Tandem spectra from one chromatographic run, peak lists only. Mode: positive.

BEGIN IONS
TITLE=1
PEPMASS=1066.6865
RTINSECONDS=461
156.099 93
168.104 57
182.117 38
186.108 25
197.163 25
225.159 47
227.175 58
281.187 53
283.200 64
296.198 65
312.229 33
338.244 28
395.264 34
409.280 96
410.282 28
450.296 25
451.323 38
519.482 25
529.347 27
549.360 89
563.384 49
564.375 60
578.390 48
662.446 42
775.526 28
776.526 28
844.572 44
1066.689 100
END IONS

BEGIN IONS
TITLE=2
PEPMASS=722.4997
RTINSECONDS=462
121.065 8
133.090 10
134.090 12
210.107 13
247.202 20
248.205 9
291.236 23
292.239 14
331.220 15
338.173 14
376.249 14
386.240 12
425.281 8
429.258 8
436.327 12
481.224 10
539.228 9
554.839 12
557.341 13
684.192 12
705.479 24
706.491 9
722.503 100
END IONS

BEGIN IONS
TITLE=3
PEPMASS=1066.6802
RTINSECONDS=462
128.108 27
156.103 63
167.933 15
168.101 50
209.131 15
211.145 30
225.161 16
227.177 24
281.183 21
283.196 29
296.195 33
312.228 26
313.233 20
324.224 16
338.240 13
396.274 18
409.277 58
410.287 25
451.322 16
549.363 42
563.388 24
564.383 18
662.455 21
663.462 14
676.461 21
775.522 28
844.547 22
1066.692 100
END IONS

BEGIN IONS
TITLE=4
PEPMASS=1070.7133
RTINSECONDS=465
128.107 18
142.086 9
156.101 44
168.102 18
225.157 11
227.177 13
267.169 8
281.187 13
282.186 9
283.199 9
296.198 14
312.227 16
324.226 8
338.241 9
395.264 8
409.279 22
422.300 8
451.326 10
549.365 13
563.388 23
564.380 12
662.448 17
663.444 8
676.465 14
1066.690 24
1067.689 18
1068.699 10
1070.722 100
END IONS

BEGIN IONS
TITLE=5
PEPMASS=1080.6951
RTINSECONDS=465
128.106 35
142.083 25
156.100 68
157.106 17
186.110 20
225.160 36
227.175 22
281.185 39
283.201 41
296.200 40
297.194 18
313.232 27
338.245 22
394.291 22
396.281 27
409.280 64
410.286 21
451.328 34
452.329 22
563.378 48
564.379 16
578.389 21
676.464 78
677.463 19
789.545 37
790.534 16
1078.683 21
1080.700 100
END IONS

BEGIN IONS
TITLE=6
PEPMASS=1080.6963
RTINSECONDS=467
128.106 41
156.101 100
168.102 30
186.122 18
197.170 23
225.158 30
227.174 29
281.184 32
283.200 27
296.197 45
312.230 29
338.238 20
365.238 16
409.278 50
410.284 26
451.326 29
522.363 17
563.376 72
564.384 18
578.389 17
676.462 60
677.467 41
789.550 26
858.564 19
971.638 20
1070.727 23
1078.691 22
1080.706 96
END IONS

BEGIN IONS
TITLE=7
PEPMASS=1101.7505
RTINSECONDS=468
156.096 28
168.102 8
195.145 16
225.163 9
281.190 22
296.193 9
407.254 12
412.275 15
554.844 14
561.847 16
562.344 12
563.375 16
563.811 10
590.973 10
594.410 12
635.446 11
676.457 18
677.470 18
789.545 10
859.583 11
927.442 10
1084.732 100
1085.744 71
1086.748 16
1087.744 10
1093.733 10
1096.705 10
1099.799 10
END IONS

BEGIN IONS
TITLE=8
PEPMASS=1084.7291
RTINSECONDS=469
128.107 21
142.086 8
156.101 42
168.102 15
225.159 10
227.176 10
281.185 17
283.200 12
296.195 9
312.229 11
324.226 6
338.242 15
409.282 38
410.284 7
412.281 10
450.294 6
451.327 12
522.367 8
563.380 32
564.383 11
676.462 29
677.468 15
789.548 9
1070.719 7
1080.697 12
1081.706 15
1082.713 8
1084.735 100
END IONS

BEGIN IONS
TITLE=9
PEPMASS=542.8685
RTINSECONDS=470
114.090 75
133.083 12
142.086 36
156.101 22
157.129 12
168.100 41
183.150 32
185.128 31
211.144 47
227.174 46
242.136 14
247.205 13
280.691 16
281.188 17
283.199 28
296.196 13
338.242 44
403.233 16
409.286 22
422.280 11
486.330 34
486.832 14
487.338 11
507.354 11
529.372 35
530.375 13
541.251 12
542.873 100
END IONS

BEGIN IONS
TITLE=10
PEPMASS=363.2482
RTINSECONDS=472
168.103 7
208.136 7
223.136 5
227.140 5
299.199 4
304.209 6
361.238 16
363.251 100
END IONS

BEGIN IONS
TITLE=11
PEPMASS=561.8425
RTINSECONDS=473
101.115 3
104.104 3
140.107 6
168.102 11
186.113 6
269.118 3
282.189 3
292.169 4
297.195 3
309.085 3
319.170 3
330.688 6
371.728 4
384.748 3
385.230 6
394.736 4
398.733 3
406.748 4
407.243 5
410.199 6
412.279 4
478.291 4
483.283 8
484.292 4
486.306 4
522.349 3
547.846 5
561.846 100
END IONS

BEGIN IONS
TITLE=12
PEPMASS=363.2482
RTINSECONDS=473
133.111 6
149.188 6
214.098 6
231.097 6
249.222 4
250.119 6
295.163 6
361.238 12
363.250 100
END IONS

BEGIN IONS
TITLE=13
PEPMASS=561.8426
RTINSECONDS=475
100.111 4
135.078 3
140.104 4
168.102 6
186.113 4
247.187 3
253.205 3
281.180 4
295.162 3
309.708 3
337.709 4
340.683 3
343.704 3
346.209 2
362.220 3
366.282 3
371.228 4
384.749 2
393.256 3
410.195 3
412.283 4
423.761 3
483.291 4
520.816 4
558.365 3
559.280 3
560.320 3
561.846 100
END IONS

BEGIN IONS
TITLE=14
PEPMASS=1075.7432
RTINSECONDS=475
128.105 33
156.108 35
168.106 45
183.108 27
227.179 26
282.180 24
395.274 43
396.287 41
399.269 32
409.282 66
410.282 38
452.326 27
508.346 28
551.399 91
561.858 36
563.386 54
665.464 44
777.543 42
832.560 36
846.527 26
1058.719 100
1059.731 37
1060.728 30
1070.717 39
1071.721 82
1072.476 24
1072.729 68
1073.744 36
END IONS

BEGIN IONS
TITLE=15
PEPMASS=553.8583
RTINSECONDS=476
156.099 4
211.120 4
218.118 5
227.173 6
280.689 5
341.223 5
367.330 4
385.760 5
399.254 7
407.238 7
441.774 5
461.802 4
479.247 6
490.317 5
497.140 5
497.323 9
507.236 22
508.248 5
533.247 6
542.875 8
543.235 4
543.383 4
551.264 68
551.356 100
552.268 41
553.864 44
END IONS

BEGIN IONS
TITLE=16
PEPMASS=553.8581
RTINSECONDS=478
105.069 5
120.087 6
126.057 6
135.082 6
145.071 5
156.107 5
168.099 8
225.165 6
297.195 6
300.151 6
313.240 6
341.708 6
368.138 6
407.278 7
463.211 6
470.312 8
480.297 7
490.309 8
491.816 6
507.235 8
508.254 8
535.228 5
547.949 6
551.262 54
551.354 100
552.266 42
552.357 65
553.864 65
END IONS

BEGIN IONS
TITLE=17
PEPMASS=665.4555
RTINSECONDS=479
97.084 2
138.127 2
145.102 4
147.116 4
169.104 2
283.168 2
359.225 2
377.271 2
383.239 2
404.186 2
481.199 2
493.426 2
499.331 3
500.331 2
514.607 2
533.231 2
561.839 2
562.355 2
564.160 3
590.208 2
595.167 2
637.270 2
649.438 2
660.837 2
663.444 2
665.461 100
END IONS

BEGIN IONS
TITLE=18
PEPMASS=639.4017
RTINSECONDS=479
111.080 11
137.096 12
159.114 8
169.118 13
173.086 7
175.111 5
177.130 9
189.127 8
207.119 8
237.147 7
260.176 7
269.196 6
293.188 6
305.208 10
343.224 9
363.247 8
387.271 11
423.218 7
424.228 8
451.315 12
479.195 5
483.347 11
493.243 6
502.191 5
531.245 5
536.242 7
576.232 10
639.403 100
END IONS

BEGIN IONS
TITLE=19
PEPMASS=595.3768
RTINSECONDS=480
141.058 8
167.112 8
175.079 8
191.018 8
228.135 8
313.267 9
379.221 8
380.275 8
445.754 8
446.291 8
507.251 7
509.278 6
511.265 8
535.213 5
543.284 8
555.247 5
563.351 8
565.359 6
573.344 5
586.326 8
592.338 6
593.254 9
595.384 100
END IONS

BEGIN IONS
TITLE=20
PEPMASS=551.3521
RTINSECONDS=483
121.105 13
135.080 18
147.104 11
168.102 39
184.073 15
197.162 10
227.173 17
252.161 12
272.168 10
294.260 13
322.226 12
338.252 15
378.214 11
440.777 13
461.806 15
469.277 13
470.807 10
480.759 11
486.817 11
497.315 17
508.362 12
517.299 11
518.349 12
521.326 15
548.849 30
549.254 36
549.337 48
551.354 100
END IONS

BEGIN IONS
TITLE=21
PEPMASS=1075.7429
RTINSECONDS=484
183.114 40
211.155 21
267.167 25
267.205 20
312.215 21
395.264 33
396.268 34
409.270 27
497.375 38
508.334 19
550.372 19
551.375 36
561.860 46
569.824 31
706.253 19
832.561 24
1058.727 100
1059.715 58
1060.740 54
1061.749 19
1072.737 38
1073.723 22
1075.732 19
END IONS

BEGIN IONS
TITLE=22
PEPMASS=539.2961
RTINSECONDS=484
100.113 12
114.090 77
128.107 23
135.079 21
142.086 53
156.101 30
157.132 15
168.101 100
183.148 29
185.130 62
186.114 16
211.146 37
227.176 49
228.178 12
232.163 11
242.139 16
280.694 12
281.186 33
283.201 24
312.227 17
338.244 39
373.248 14
409.279 23
421.237 13
486.326 37
486.833 21
507.266 16
539.302 52
END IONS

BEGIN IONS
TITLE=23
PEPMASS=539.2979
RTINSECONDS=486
114.090 83
128.107 37
142.085 84
156.099 40
168.102 88
183.149 47
185.129 48
186.115 27
211.146 70
212.147 23
227.177 98
281.185 49
283.203 44
296.198 36
298.210 35
309.218 22
338.244 94
339.245 21
373.248 32
409.280 42
430.291 24
450.295 33
486.331 71
486.833 41
507.276 32
507.353 28
507.852 28
539.304 100
END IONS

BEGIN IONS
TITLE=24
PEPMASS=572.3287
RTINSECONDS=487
168.100 18
170.048 9
186.105 7
209.164 8
281.149 9
296.680 8
310.170 8
311.160 7
315.666 8
329.137 7
332.193 7
344.691 8
351.695 9
353.191 8
366.180 7
390.222 7
419.216 7
436.269 7
463.239 8
468.794 8
482.763 10
488.295 9
492.234 9
569.303 100
569.822 33
570.323 38
570.407 8
572.332 37
END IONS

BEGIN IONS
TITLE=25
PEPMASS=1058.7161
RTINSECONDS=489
114.054 19
142.085 17
168.100 12
183.111 7
213.155 10
227.171 7
267.169 29
282.180 22
283.191 6
285.217 13
296.199 8
297.200 6
298.210 16
340.255 7
367.259 7
395.266 60
396.272 14
398.296 23
409.283 12
452.310 7
508.344 9
551.384 38
552.379 19
566.396 8
664.462 17
665.471 8
777.546 12
1058.722 100
END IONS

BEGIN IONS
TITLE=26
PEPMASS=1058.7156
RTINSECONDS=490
114.054 22
142.087 12
168.103 13
171.144 6
183.115 13
227.181 12
267.168 19
282.179 20
285.215 23
296.196 10
298.212 20
395.264 55
396.265 20
398.301 6
409.276 14
438.291 7
508.348 7
551.377 39
552.394 7
553.375 6
562.343 6
621.426 9
664.465 18
665.463 11
777.548 14
832.572 6
891.630 7
1058.721 100
END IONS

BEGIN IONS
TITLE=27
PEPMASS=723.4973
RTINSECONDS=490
201.042 4
209.148 3
251.022 4
313.278 3
349.176 4
363.758 4
557.358 4
558.359 4
561.827 3
562.341 3
570.329 4
570.826 5
623.256 3
719.512 3
720.525 3
721.196 2
721.472 2
723.499 100
END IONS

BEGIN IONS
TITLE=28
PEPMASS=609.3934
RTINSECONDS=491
166.151 9
272.076 12
322.297 8
490.246 10
503.191 8
533.234 6
536.211 5
537.243 7
539.272 5
549.243 12
550.253 12
591.987 9
607.296 10
609.396 100
END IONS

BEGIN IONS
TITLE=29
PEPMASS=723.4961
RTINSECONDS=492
178.116 4
184.072 3
247.149 4
312.158 3
319.153 3
354.195 4
561.849 5
567.870 5
723.503 100
END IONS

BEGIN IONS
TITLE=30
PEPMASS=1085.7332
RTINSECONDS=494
128.106 18
156.102 39
168.101 16
209.127 13
225.158 23
227.173 16
265.189 13
281.186 20
293.180 14
296.196 19
312.223 27
338.240 14
340.257 12
396.280 19
409.279 73
422.297 12
450.296 15
451.320 25
563.377 40
564.379 31
636.469 13
676.462 25
677.460 20
1080.698 41
1081.711 67
1082.711 75
1083.721 30
1085.742 100
END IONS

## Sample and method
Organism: Cyanobacteria
MS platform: maXis
Preparation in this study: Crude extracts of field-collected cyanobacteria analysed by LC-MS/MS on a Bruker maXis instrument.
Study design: A crude extract library of field-collected marine cyanobacteria from Panama and the Red Sea, profiled by LC-MS/MS for natural product discovery. Each run is a different field collection, with no designed comparison between groups.
Method: maXis LC-MS/MS
Material: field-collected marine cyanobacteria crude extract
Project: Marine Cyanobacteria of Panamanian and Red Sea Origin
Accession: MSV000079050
